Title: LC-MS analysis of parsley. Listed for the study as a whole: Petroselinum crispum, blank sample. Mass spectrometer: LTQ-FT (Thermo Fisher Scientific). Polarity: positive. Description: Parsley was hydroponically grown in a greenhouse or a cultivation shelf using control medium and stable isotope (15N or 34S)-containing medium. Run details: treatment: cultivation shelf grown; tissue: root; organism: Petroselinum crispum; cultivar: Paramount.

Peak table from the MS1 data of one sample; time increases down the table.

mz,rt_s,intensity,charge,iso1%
516.8501,4215,3.1e4,-,-
394.8989,4217,9.1e4,-,-
554.2330,4217,5.9e4,-,-
554.2178,4217,4.0e4,-,-
554.2502,4217,3.5e4,-,-
532.2483,4217,3.3e4,-,-
527.0730,4217,3.0e4,-,-
563.2254,4218,8.8e4,-,-
546.3437,4218,4.7e4,-,-
502.6063,4223,3.3e4,-,-
578.2904,4224,3.8e4,1,43
564.2380,4226,5.5e4,1,32
614.3372,4235,3.2e4,-,-
552.9052,4235,3.1e4,-,-
564.2737,4241,5.5e4,1,35
405.2381,4249,4.4e4,1,20
638.3103,4259,4.0e4,1,32
583.2549,4261,6.4e4,1,44
577.2940,4261,6.4e4,1,32
552.8893,4270,4.8e4,-,-
1013.4434,4272,5.1e4,1,61
389.2368,4272,3.8e4,-,-
614.3084,4272,3.4e4,-,-
487.1384,4272,3.4e4,1,38
258.0394,4272,3.3e4,1,15
691.0957,4272,2.9e4,-,-
691.1068,4274,4.3e4,-,-
777.4794,4274,4.2e4,1,43
217.0488,4274,4.0e4,-,-
502.6280,4274,2.9e4,-,-
614.3258,4276,4.7e4,-,-
389.2348,4276,3.0e4,-,-
258.0396,4278,3.5e4,1,15
691.1209,4278,3.2e4,-,-
358.2373,4278,3.0e4,1,27
712.3259,4282,5.0e4,-,-
691.1330,4282,3.2e4,-,-
552.9070,4285,3.1e4,-,-
632.2993,4288,3.2e4,1,36
614.3061,4290,4.0e4,-,-
552.8773,4290,3.4e4,-,-
893.3372,4293,4.9e4,1,49
591.3092,4295,7.1e4,1,38
614.3338,4297,3.2e4,-,-
202.0260,4299,2.9e4,-,-
694.4000,4303,6.3e4,1,36
564.2369,4303,3.6e4,1,29
677.3737,4305,1.3e5,1,37
659.3631,4305,4.2e4,1,40
614.3406,4305,3.7e4,-,-
375.2277,4307,4.5e4,1,25
691.1257,4307,3.1e4,-,-
594.2838,4311,5.0e4,1,35
562.2578,4313,7.8e4,1,30
579.2544,4315,1.1e5,1,26
389.2432,4323,7.3e4,1,25
516.3081,4335,3.0e4,1,27
409.1619,4345,5.2e4,1,22
425.1358,4347,1.4e5,1,23
432.2378,4347,2.9e4,1,26
795.3342,4349,4.2e4,1,52
583.2549,4349,3.1e4,1,31
407.2537,4365,6.1e4,1,22
254.0890,4369,4.3e4,-,-
691.1228,4376,4.2e4,-,-
608.2992,4378,1.1e5,1,34
614.3072,4380,9.1e4,-,-
552.8758,4380,8.3e4,-,-
691.0903,4380,8.1e4,-,-
789.8180,4380,5.4e4,-,-
502.6161,4380,5.4e4,-,-
394.9170,4380,4.0e4,-,-
460.7321,4380,3.0e4,-,-
368.5883,4380,2.9e4,-,-
518.0904,4382,4.4e4,-,-
502.6219,4382,3.6e4,-,-
921.4507,4382,3.5e4,-,-
394.9132,4382,3.4e4,-,-
502.6367,4382,3.2e4,-,-
255.0917,4384,8.2e4,-,-
502.6297,4386,9.1e4,-,-
789.8330,4386,7.8e4,-,-
481.7788,4386,5.0e4,-,-
460.7419,4386,4.2e4,-,-
368.5948,4386,4.0e4,-,-
1124.1133,4388,9.6e4,-,-
1120.6132,4388,9.1e4,-,-
1127.6359,4388,8.6e4,-,-
481.1346,4388,8.6e4,-,-
650.6777,4388,7.3e4,-,-
1122.3608,4388,7.1e4,-,-
1125.8720,4388,6.2e4,-,-
613.6917,4388,5.5e4,-,-
966.1201,4388,5.0e4,-,-
518.0909,4388,4.9e4,-,-
479.8517,4388,4.9e4,-,-
643.2167,4388,4.6e4,1,53
403.2199,4388,4.6e4,-,-
957.1279,4388,3.7e4,-,-
480.1717,4388,3.6e4,-,-
776.2135,4388,3.5e4,-,-
448.2609,4388,3.4e4,-,-
1118.8709,4388,3.3e4,-,-
451.0699,4388,3.2e4,-,-
750.9878,4388,3.0e4,-,-
449.9419,4388,2.9e4,-,-
517.7182,4390,1.3e5,-,-
552.8996,4390,1.2e5,-,-
516.9745,4390,1.1e5,-,-
677.0213,4390,9.0e4,-,-
563.8341,4390,7.1e4,-,-
502.6383,4390,6.8e4,-,-
394.9266,4390,6.1e4,-,-
483.7214,4390,5.7e4,-,-
480.4923,4390,5.2e4,-,-
394.9336,4390,5.0e4,-,-
519.5868,4390,4.8e4,2,67
450.5053,4390,4.7e4,-,-
368.6051,4390,4.5e4,-,-
254.0856,4390,4.1e4,-,-
670.7127,4390,4.0e4,-,-
562.5122,4390,3.8e4,-,-
520.3379,4390,3.7e4,-,-
1129.4052,4390,3.6e4,-,-
963.5335,4390,3.3e4,-,-
502.6452,4390,3.3e4,-,-
690.2197,4390,3.1e4,-,-
562.9521,4392,1.4e5,-,-
519.2119,4392,1.3e5,1,31
750.2045,4392,1.1e5,-,-
612.6470,4392,1.0e5,-,-
747.0899,4392,9.9e4,-,-
675.7500,4392,9.0e4,-,-
748.6439,4392,9.0e4,-,-
518.4640,4392,8.7e4,-,-
552.9065,4392,8.6e4,-,-
614.3402,4392,8.3e4,-,-
789.8453,4392,7.6e4,-,-
518.8378,4392,6.6e4,-,-
839.1657,4392,6.6e4,-,-
483.0722,4392,5.0e4,-,-
564.7188,4392,4.7e4,-,-
425.3053,4392,4.7e4,-,-
559.4517,4392,4.4e4,-,-
460.7458,4392,4.4e4,-,-
751.7715,4392,4.4e4,-,-
368.5996,4392,4.3e4,-,-
480.8134,4392,3.5e4,-,-
844.0858,4392,3.3e4,-,-
151.0382,4392,3.1e4,-,-
552.8920,4394,1.4e5,-,-
962.2454,4394,1.3e5,-,-
967.4189,4394,1.2e5,-,-
614.7399,4394,1.2e5,-,-
959.6796,4394,1.1e5,-,-
253.0886,4394,1.0e5,1,25
562.0729,4394,1.0e5,-,-
560.3228,4394,1.0e5,-,-
561.1965,4394,1.0e5,-,-
673.2219,4394,8.9e4,-,-
847.0661,4394,7.0e4,-,-
650.1759,4394,6.7e4,-,-
610.5683,4394,6.6e4,-,-
921.4802,4394,6.2e4,-,-
846.0702,4394,6.0e4,-,-
482.1015,4394,5.6e4,-,-
520.7144,4394,5.5e4,-,-
615.7916,4394,5.3e4,-,-
671.9648,4394,5.0e4,-,-
651.1794,4394,4.8e4,-,-
516.2328,4394,4.8e4,-,-
674.4835,4394,4.6e4,-,-
560.7594,4394,4.1e4,-,-
517.5937,4394,3.4e4,-,-
611.6058,4394,3.3e4,-,-
1348.9176,4396,5.8e4,-,-
1353.9938,4396,5.4e4,-,-
845.0768,4396,5.1e4,-,-
1343.8823,4396,4.8e4,-,-
561.6340,4396,3.9e4,-,-
524.1371,4396,3.8e4,2,63
841.1266,4396,3.8e4,-,-
394.9167,4396,3.4e4,-,-
840.1452,4396,3.3e4,-,-
505.1538,4396,3.1e4,-,-
614.3113,4397,1.0e5,-,-
394.9212,4397,6.1e4,-,-
1105.7531,4397,5.3e4,-,-
253.0792,4397,5.3e4,-,-
921.4662,4397,5.0e4,-,-
394.9289,4397,5.0e4,-,-
960.9613,4397,3.7e4,-,-
460.7385,4397,3.4e4,-,-
425.2986,4397,3.1e4,-,-
614.2977,4399,7.2e4,-,-
552.8628,4399,4.0e4,-,-
368.5998,4401,3.4e4,-,-
691.1231,4407,6.9e4,-,-
1382.1953,4407,3.3e4,-,-
376.2115,4413,3.8e4,-,-
